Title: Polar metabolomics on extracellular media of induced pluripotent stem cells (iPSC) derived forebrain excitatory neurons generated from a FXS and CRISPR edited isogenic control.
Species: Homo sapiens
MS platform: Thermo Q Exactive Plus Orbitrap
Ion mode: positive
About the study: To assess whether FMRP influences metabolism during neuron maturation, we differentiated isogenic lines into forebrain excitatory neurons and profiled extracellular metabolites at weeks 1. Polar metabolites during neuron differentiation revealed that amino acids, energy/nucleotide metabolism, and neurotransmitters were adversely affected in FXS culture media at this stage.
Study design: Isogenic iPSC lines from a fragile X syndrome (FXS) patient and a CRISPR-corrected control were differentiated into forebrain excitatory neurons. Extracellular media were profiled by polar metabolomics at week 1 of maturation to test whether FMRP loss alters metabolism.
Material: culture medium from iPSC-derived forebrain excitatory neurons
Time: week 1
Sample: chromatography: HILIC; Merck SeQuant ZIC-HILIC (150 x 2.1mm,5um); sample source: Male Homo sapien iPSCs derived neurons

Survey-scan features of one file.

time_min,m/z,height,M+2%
8.26,152.082,8.7e4,-
8.26,169.097,8.6e4,-
8.26,149.071,8.5e4,-
8.26,210.134,8.3e4,-
8.26,178.097,8.2e4,-
8.26,128.082,7.9e4,-
8.26,123.092,7.7e4,-
8.26,300.119,7.4e4,-
8.26,355.097,6.6e4,-
8.26,94.066,6.4e4,-
8.26,164.082,5.7e4,-
8.26,133.097,5.2e4,-
8.28,156.042,3.9e5,-
8.28,144.982,2.9e5,-
8.28,212.104,2.4e5,-
8.28,166.097,2.3e5,-
8.28,82.053,2.1e5,-
8.28,138.066,2.0e5,-
8.28,136.087,2.0e5,-
8.28,557.099,1.7e5,51
8.28,158.084,1.6e5,-
8.28,150.103,1.5e5,-
8.28,348.070,1.2e5,-
8.28,151.087,1.1e5,-
8.28,238.118,9.7e4,-
8.28,252.144,9.5e4,-
8.28,210.112,7.7e4,-
8.28,150.091,7.4e4,-
8.28,132.105,6.7e4,-
8.28,140.107,5.6e4,-
8.28,156.090,5.3e4,-
8.28,755.105,4.9e4,-
8.28,217.129,4.6e4,-
8.31,130.045,4.5e5,-
8.31,367.164,2.5e5,-
8.31,156.085,2.5e5,-
8.31,402.128,2.4e5,-
8.31,202.097,1.8e5,-
8.31,346.097,1.1e5,-
8.31,382.042,9.8e4,-
8.31,110.077,8.3e4,-
8.31,195.113,6.1e4,-
8.33,152.032,5.0e5,-
8.33,147.071,4.7e5,-
8.33,337.097,2.1e5,-
8.33,353.074,1.0e5,-
8.33,360.061,9.4e4,-
8.33,505.148,8.8e4,-
8.33,170.129,4.8e4,-
8.35,142.123,4.0e5,-
8.35,124.087,2.5e5,-
8.35,358.065,2.3e5,-
8.35,380.047,2.1e5,-
8.35,331.092,1.9e5,-
8.35,145.097,1.4e5,-
8.35,255.018,1.3e5,-
8.35,324.115,1.3e5,-
8.35,147.065,8.3e4,-
8.35,112.076,8.1e4,-
8.35,359.063,7.8e4,-
8.35,147.062,7.1e4,-
8.35,340.092,6.9e4,-
8.38,209.033,4.4e5,-
8.38,81.045,4.0e5,-
8.38,110.060,3.0e5,-
8.38,134.071,2.4e5,-
8.38,315.115,2.3e5,-
8.38,185.032,1.6e5,-
8.38,142.134,1.4e5,-
8.38,226.050,1.0e5,-
8.38,359.091,9.4e4,-
8.38,85.042,9.0e4,-
8.38,197.056,8.4e4,-
8.38,82.066,7.4e4,-
8.38,163.086,6.2e4,-
8.38,358.164,5.1e4,-
8.38,185.092,4.1e4,-
8.40,80.050,2.0e5,-
8.40,210.072,1.5e5,-
8.40,156.066,1.5e5,-
8.40,225.087,1.3e5,-
8.40,103.087,1.1e5,-
8.40,135.092,7.6e4,-
8.40,179.093,7.2e4,-
8.40,225.054,6.8e4,-
8.40,180.044,6.2e4,-
8.40,132.099,6.1e4,-
8.40,239.149,5.8e4,-
8.40,212.128,5.7e4,-
8.40,149.096,5.1e4,-
8.43,290.084,2.7e5,-
8.43,110.068,1.6e5,-
8.43,527.140,1.5e5,-
8.43,255.097,1.5e5,-
8.43,126.022,1.1e5,-
8.43,186.076,1.1e5,-
8.43,112.040,1.0e5,-
8.43,168.113,9.6e4,-
8.43,105.066,7.4e4,-
8.43,175.144,6.5e4,-
8.45,146.092,2.7e5,-
8.45,203.223,1.7e5,-
8.45,511.161,1.6e5,-
8.45,84.042,1.4e5,-
8.45,239.113,1.1e5,-
8.45,127.050,1.1e5,-
8.45,177.025,9.8e4,-
8.45,108.056,9.2e4,-
8.45,146.165,8.3e4,-
8.45,140.071,7.1e4,-
8.45,147.060,6.2e4,-
8.45,224.114,5.9e4,-
8.45,383.077,5.7e4,-
8.45,165.139,4.7e4,-
8.45,176.082,4.5e4,-
8.45,251.989,3.9e4,-
8.47,144.982,3.6e5,-
8.47,100.112,3.1e5,-
8.47,130.046,2.8e5,-
8.47,533.156,1.9e5,-
8.47,250.093,1.4e5,-
8.47,130.034,1.2e5,-
8.47,147.057,1.1e5,-
8.47,147.095,8.7e4,-
8.47,130.037,8.2e4,-
8.47,170.092,6.3e4,-
8.47,193.108,5.6e4,-
8.47,155.043,5.5e4,-
8.50,733.159,2.6e5,-
8.50,87.056,1.9e5,-
8.50,200.066,4.6e4,-
8.50,178.063,4.2e4,-
8.52,722.163,5.6e4,-
8.52,240.142,4.4e4,-
8.52,91.276,4.0e4,-
8.55,360.150,4.9e5,-
8.55,145.050,2.3e5,-
8.55,85.029,2.0e5,-
8.55,127.039,1.8e5,-
8.55,325.113,1.7e5,-
8.55,180.087,1.7e5,-
8.55,205.082,9.1e4,-
8.55,83.050,6.4e4,-
8.55,554.112,6.2e4,-
8.55,137.071,6.0e4,-
8.55,196.108,5.8e4,-
8.55,178.071,5.5e4,-
8.55,198.097,5.3e4,-
8.55,295.114,5.3e4,-
8.55,185.128,4.9e4,-
8.55,180.113,4.7e4,-
8.55,172.169,4.5e4,-
8.55,141.138,3.5e4,-
8.57,120.081,4.0e5,-
8.57,190.097,1.4e5,-
8.57,118.091,1.1e5,-
8.57,167.081,8.7e4,-
8.57,169.097,7.7e4,-
8.57,238.092,6.1e4,-
8.57,150.077,5.9e4,-
8.57,428.275,5.5e4,-
8.57,115.050,4.3e4,-
8.57,157.061,4.1e4,-
8.57,182.023,3.6e4,-
8.57,135.076,3.3e4,-
8.59,220.108,3.0e5,-
8.59,126.066,1.8e5,-
8.59,388.181,1.7e5,-
8.59,387.087,1.4e5,-
8.59,153.066,1.4e5,-
8.59,204.087,1.3e5,-
8.59,214.082,1.3e5,-
8.59,118.082,9.9e4,-
8.59,206.025,8.0e4,-
8.59,289.092,7.3e4,-
8.59,118.083,7.0e4,-
8.59,542.157,5.2e4,-
8.59,124.076,5.1e4,-
8.59,343.123,5.0e4,-
8.59,167.093,4.6e4,-
8.59,204.124,4.1e4,-
8.59,344.050,3.9e4,-
8.62,114.092,3.4e5,-
8.62,732.165,2.8e5,-
8.62,97.029,1.4e5,-
8.62,128.954,9.4e4,-
8.62,284.197,5.1e4,-
8.62,387.075,4.8e4,-
8.62,558.183,4.4e4,-
8.62,164.128,4.1e4,-
8.64,211.108,1.5e5,-
8.64,139.050,9.8e4,-
8.64,163.060,8.7e4,-
8.64,137.107,3.8e4,-
8.64,171.138,3.2e4,-
8.67,212.104,1.2e5,-
8.67,448.166,9.3e4,-
8.67,486.113,8.5e4,-
8.67,180.032,7.3e4,-
8.67,156.062,4.7e4,-
